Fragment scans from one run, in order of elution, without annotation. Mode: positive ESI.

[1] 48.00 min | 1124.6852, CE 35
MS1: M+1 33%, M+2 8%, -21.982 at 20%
peak_mz	864.5481	994.6273	995.6550	1037.6428	1038.7494	1065.6650	1066.6128	1067.5907	1095.5554	1096.6691	1105.6948	1106.6741
Rel. Int.	2	6	6	3	3	71	100	3	3	3	19	25

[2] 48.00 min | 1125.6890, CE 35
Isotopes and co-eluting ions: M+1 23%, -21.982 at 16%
peak_mz	995.6348	996.6707	1039.7261	1065.9966	1066.8428	1067.6931	1068.7131	1097.7085	1106.7705	1107.6973
Rel. Int.	4	7	4	9	50	100	2	4	9	28

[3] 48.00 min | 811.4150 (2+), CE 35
peak_mz	666.1406	680.1077	680.9845	722.7031	727.7417	736.3677	736.9878	787.9022	788.5203	793.2031	793.9745	802.1335	1065.4634	1066.5935	1164.5549	1165.5522	1221.5754	1222.6055
Rel. Int.	18	59	13	17	6	64	100	11	23	12	7	8	7	10	18	18	10	8

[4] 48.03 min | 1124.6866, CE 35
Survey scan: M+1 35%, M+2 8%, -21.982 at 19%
peak_mz	994.7476	995.6165	1038.6742	1065.6281	1066.6418	1096.7173	1105.7922	1106.7087
Rel. Int.	5	7	3	50	100	4	16	24

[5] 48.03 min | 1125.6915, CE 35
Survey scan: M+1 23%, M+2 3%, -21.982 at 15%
peak_mz	995.6360	996.6539	1038.6333	1039.6010	1065.8096	1066.6558	1067.6141	1097.7135	1106.7487	1107.7528
Rel. Int.	4	6	2	3	5	46	100	3	11	25

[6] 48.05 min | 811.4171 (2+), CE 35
peak_mz	666.0889	679.8046	680.5233	723.0465	736.6452	737.4937	787.7838	788.4075	789.0886	793.3251	794.0626	1065.4514	1066.5400	1164.5166	1165.5219	1166.5736	1221.6304	1222.5652
Rel. Int.	14	23	35	11	100	25	9	9	5	7	8	5	7	12	13	5	5	5

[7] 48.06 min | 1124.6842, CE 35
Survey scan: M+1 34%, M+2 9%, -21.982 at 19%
peak_mz	863.4330	864.4673	994.5582	995.6201	1037.6644	1038.5823	1065.6471	1066.6034	1067.4783	1095.5791	1096.7112	1105.6257	1106.6313
Rel. Int.	2	2	6	6	2	4	71	100	2	2	3	17	24

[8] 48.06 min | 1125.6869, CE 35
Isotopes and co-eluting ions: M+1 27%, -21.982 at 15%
peak_mz	864.5183	995.6766	996.6376	1038.5707	1039.6233	1066.0569	1066.7737	1067.6721	1096.6068	1097.7300	1106.6261	1107.6489
Rel. Int.	2	9	5	4	4	21	100	89	3	5	26	26

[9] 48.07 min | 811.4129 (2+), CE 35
peak_mz	666.1298	679.7983	680.5112	722.4190	723.1426	736.6118	737.5578	788.1768	788.9876	793.2222	794.1934	802.0128	1065.5675	1066.5303	1164.5162	1165.5776	1221.5352	1222.5681
Rel. Int.	14	25	37	9	10	100	22	19	6	9	6	7	8	4	15	12	7	6

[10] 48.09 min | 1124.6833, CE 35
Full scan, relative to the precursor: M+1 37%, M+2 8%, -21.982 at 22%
peak_mz	863.4384	899.5570	994.5227	995.5944	1037.6465	1038.6809	1065.6965	1066.6404	1095.5867	1096.7153	1105.6475	1106.6179
Rel. Int.	2	2	6	7	2	3	77	100	2	4	17	25

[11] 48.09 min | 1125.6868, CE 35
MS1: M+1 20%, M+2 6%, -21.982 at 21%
peak_mz	995.6104	996.6825	1038.6582	1039.7015	1066.6084	1067.6387	1096.6602	1097.7493	1106.6560	1107.6836
Rel. Int.	6	5	3	3	100	66	3	3	22	18

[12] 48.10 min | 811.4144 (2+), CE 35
peak_mz	666.1650	680.2031	681.0607	722.7309	723.5325	727.7850	736.3659	737.0547	788.2267	788.9028	793.0751	793.8810	1065.4052	1066.4758	1164.5508	1165.5847	1221.8436	1222.6627
Rel. Int.	16	61	14	16	5	5	47	100	21	7	5	6	6	8	15	19	6	7

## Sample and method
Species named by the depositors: Brassica oleracea var. capitata
Mass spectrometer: LTQ-FT (Thermo Fisher Scientific)
This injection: organism: Brassica oleracea var. capitata; tissue: leaf; cultivar: T-767
Title: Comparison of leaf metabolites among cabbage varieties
